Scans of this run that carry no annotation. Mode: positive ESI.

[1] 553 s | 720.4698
{184.073;13  272.924;3  451.419;7  547.478;4  575.505;9  576.503;2  579.537;34  583.181;3  605.547;4  643.626;3  678.466;5  680.624;100  685.620;9  702.660;2  702.723;5  703.547;2  720.475;19}

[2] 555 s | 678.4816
{292.299;15  361.356;7  362.359;8  363.361;5  641.634;4  642.647;8  643.641;100  660.667;28  678.487;4}

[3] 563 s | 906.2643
{207.031;1  221.084;3  239.093;1  281.051;3  295.103;1  299.062;1  341.018;4  355.071;12  359.029;1  400.985;1  415.039;1  429.090;19  489.057;1  503.111;2  577.130;1  589.522;1  603.539;1  651.156;1  870.727;1  871.778;1  889.239;1  906.265;100}

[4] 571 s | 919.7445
{339.290;1  601.521;3  602.523;6  603.535;2  604.542;4  619.536;1  620.535;1  629.553;1  630.556;1  637.483;1  859.606;1  866.770;1  884.783;13  902.791;1  916.789;1  919.743;100}

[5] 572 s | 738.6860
{83.088;2  183.173;4  209.188;3  257.211;4  285.242;4  313.273;4  437.362;5  439.379;51  465.396;67  465.914;4  467.409;100  493.428;94  495.441;76  521.456;88  523.474;18  549.491;48  551.504;3  577.522;30  605.554;10  661.633;4  702.708;6  720.723;20  721.489;2  721.590;3  721.657;4}

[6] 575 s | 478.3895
{88.112;100  478.391;62}

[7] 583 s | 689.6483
{153.166;1  184.075;1  321.245;1  537.487;2  574.490;1  671.663;4  689.646;100}

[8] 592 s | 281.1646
{121.027;5  122.032;6  123.033;4  149.022;56  150.025;83  151.028;100  205.086;3  206.089;5  207.089;10  281.165;10}

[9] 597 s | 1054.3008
{147.066;1  221.084;3  225.044;1  239.095;1  266.996;1  281.051;4  295.102;1  299.062;1  341.017;2  355.070;12  359.029;1  369.122;1  415.035;2  429.087;6  503.107;5  569.455;1  577.129;2  619.471;1  623.503;1  873.697;12  1037.273;2  1054.303;100}

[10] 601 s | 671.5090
{109.109;1  115.055;2  135.117;1  149.130;1  197.081;13  205.197;1  297.252;1  385.272;1  589.483;5  639.473;3  653.482;2  653.619;1  671.503;100}

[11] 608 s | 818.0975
{184.073;3  237.221;2  311.258;3  313.275;2  339.291;2  493.390;5  495.439;5  519.407;6  519.443;24  521.459;11  545.459;10  547.473;49  549.490;100  551.506;5  573.485;15  575.506;20  577.519;5  603.543;5  629.556;6}

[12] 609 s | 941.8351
{88.112;10  139.051;1  264.269;3  265.273;2  575.517;2  601.522;2  603.537;4  611.504;2  613.507;3  613.618;5  628.541;2  637.488;2  864.555;2  875.705;3  881.637;2  891.714;2  891.756;3  924.782;2  938.680;2  941.847;100}

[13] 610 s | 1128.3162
{221.084;3  281.052;3  295.103;2  299.062;1  341.020;1  355.070;10  369.122;1  415.038;1  429.090;11  503.110;4  577.126;1  651.137;1  1111.297;3  1124.675;1  1128.322;100}

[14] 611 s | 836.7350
{535.473;30  536.477;98  537.480;100  547.473;5  548.478;13  549.483;13  550.491;9  551.495;8  553.481;4  554.486;7  563.502;17  564.508;50  565.511;58  575.505;12  576.508;38  577.510;47  582.515;6  590.524;4  591.528;7  592.541;4  593.543;5  603.537;7  604.539;26  605.543;39  819.737;9  834.061;5}

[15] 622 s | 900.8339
{271.242;3  289.252;4  290.256;3  339.289;6  340.293;5  573.488;4  574.492;8  575.503;32  576.508;39  577.512;52  578.524;10  579.527;8  599.504;7  600.509;16  601.520;100  602.524;7  603.535;48  604.540;5  605.543;5  626.526;4  627.531;9  628.540;10  629.548;28  630.556;15  631.559;27  865.761;5  883.772;33  897.893;3}

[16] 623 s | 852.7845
{314.277;1  315.281;1  340.293;1  525.480;1  549.490;2  550.492;6  551.497;14  552.500;17  553.504;11  554.514;1  555.518;1  571.475;1  575.506;1  576.508;3  577.513;8  578.518;12  579.524;17  580.531;14  581.533;9  599.500;1  604.544;1  605.542;3  606.547;4  607.551;4  835.759;1  850.049;1  852.787;100}

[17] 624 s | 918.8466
{88.113;2  612.889;7  613.895;85  614.899;100  615.902;6  918.852;8}

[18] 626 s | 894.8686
{262.252;4  264.269;10  571.482;1  575.510;5  577.528;3  597.492;7  599.503;2  601.523;1  603.543;2  610.596;1  612.508;1  612.612;20  623.506;4  625.520;2  640.640;1  876.901;1  879.750;51  891.991;1  894.868;100}

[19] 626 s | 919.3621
{612.887;4  613.894;54  614.898;93  615.901;7  905.762;6  919.361;100}

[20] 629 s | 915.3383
{589.519;2  590.522;2  591.530;4  592.530;2  603.537;4  604.536;3  605.539;2  608.871;2  609.542;2  609.869;4  610.874;36  611.880;42  612.887;28  613.525;2  613.891;8  615.534;5  616.540;8  627.536;3  629.549;2  630.553;2  632.635;5  633.546;4  633.640;6  651.651;3  897.885;6  898.792;3  912.867;3  915.338;100}

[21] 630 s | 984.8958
{102.128;48  339.289;3  577.518;4  601.519;7  603.534;10  604.540;3  627.532;4  629.551;4  631.570;3  653.559;3  655.567;3  677.552;7  702.555;3  981.607;2  984.893;100}

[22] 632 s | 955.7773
{339.291;1  577.513;1  578.516;1  602.526;2  603.534;3  604.539;5  605.544;5  606.548;3  627.535;1  628.540;1  629.544;2  630.552;2  631.558;1  632.565;1  649.523;1  653.553;1  654.557;4  655.562;8  656.567;10  657.573;1  658.580;2  673.523;1  684.595;1  920.807;1  938.823;13  952.686;1  952.752;1  955.783;100}

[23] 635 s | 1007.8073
{345.175;1  603.536;11  627.540;2  671.506;1  947.712;2  947.756;1  1007.808;100}

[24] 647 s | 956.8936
{271.241;4  272.245;4  289.251;6  290.256;7  339.290;9  340.293;8  577.519;6  578.524;20  579.526;16  603.536;20  604.541;23  605.543;37  627.537;6  628.540;23  629.545;31  630.555;15  631.564;36  632.571;89  633.574;89  655.565;20  656.571;54  657.575;100  682.588;9  683.590;15  685.610;5  921.824;17  939.834;87  953.773;6}

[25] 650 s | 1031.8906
{603.538;5  626.518;3  627.538;4  631.561;7  653.548;3  654.568;5  680.582;2  681.582;8  682.594;5  684.601;3  686.614;3  708.603;5  960.748;3  963.833;100  1014.863;3  1031.889;75}

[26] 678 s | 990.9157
{451.412;2  575.503;9  576.514;3  578.515;2  579.520;3  601.526;2  603.536;22  605.553;8  606.551;5  607.543;2  631.573;3  632.569;2  649.514;5  659.597;3  661.604;5  663.614;2  687.630;33  688.622;2  689.640;9  690.639;13  691.642;12  692.668;3  715.662;11  717.672;2  718.670;4  908.787;10  986.920;2  990.930;100}

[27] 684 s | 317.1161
{88.112;6  145.104;1  159.114;1  256.966;15  274.971;10  299.274;10  317.116;100}

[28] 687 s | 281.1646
{121.029;3  122.031;5  123.033;4  149.022;57  150.026;76  151.028;100  205.086;3  206.091;5  207.091;11  221.084;3  281.166;11}

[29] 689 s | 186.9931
{85.945;13  88.022;9  104.992;100  123.082;3  127.078;5  127.955;44  131.086;3  145.096;18  169.965;56  171.092;4  172.098;2  186.995;26}

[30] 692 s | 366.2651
{88.112;100  279.096;4  366.265;11}

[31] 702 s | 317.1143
{57.075;1  88.111;1  95.085;1  98.975;3  105.069;1  107.083;1  119.086;1  135.116;1  152.081;1  154.936;1  174.015;2  196.907;1  197.038;1  197.054;1  214.954;1  215.066;1  240.202;1  256.965;19  257.030;1  258.247;1  259.125;1  274.979;5  282.255;1  299.091;1  299.187;1  299.277;2  300.289;1  317.115;100}

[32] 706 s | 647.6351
{57.071;1  71.087;1  85.101;1  441.288;1  587.828;1  647.635;100}

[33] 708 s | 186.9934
{55.056;4  60.086;2  67.934;3  81.070;2  83.086;2  85.946;5  88.021;7  88.031;2  95.090;2  104.992;100  105.037;2  127.088;4  127.122;2  127.955;44  128.089;2  131.065;3  141.086;2  145.097;11  145.917;4  145.966;5  169.082;3  169.121;3  169.965;62  186.994;28}

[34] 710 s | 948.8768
{623.580;4  649.593;100  945.802;2  948.881;65}

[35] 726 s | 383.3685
{81.070;2  95.086;3  119.085;2  121.100;3  133.100;3  135.116;2  147.117;3  149.132;3  161.131;3  163.148;3  175.147;3  189.164;4  229.195;3  271.243;3  287.273;3  301.141;100  301.212;4  301.290;15  313.290;9  383.368;97}

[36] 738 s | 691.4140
{301.141;36  413.267;100  691.422;37}

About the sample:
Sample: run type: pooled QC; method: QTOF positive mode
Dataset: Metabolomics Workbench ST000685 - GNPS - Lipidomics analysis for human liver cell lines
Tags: Metabolomics Workbench, ST000685, MS analysis
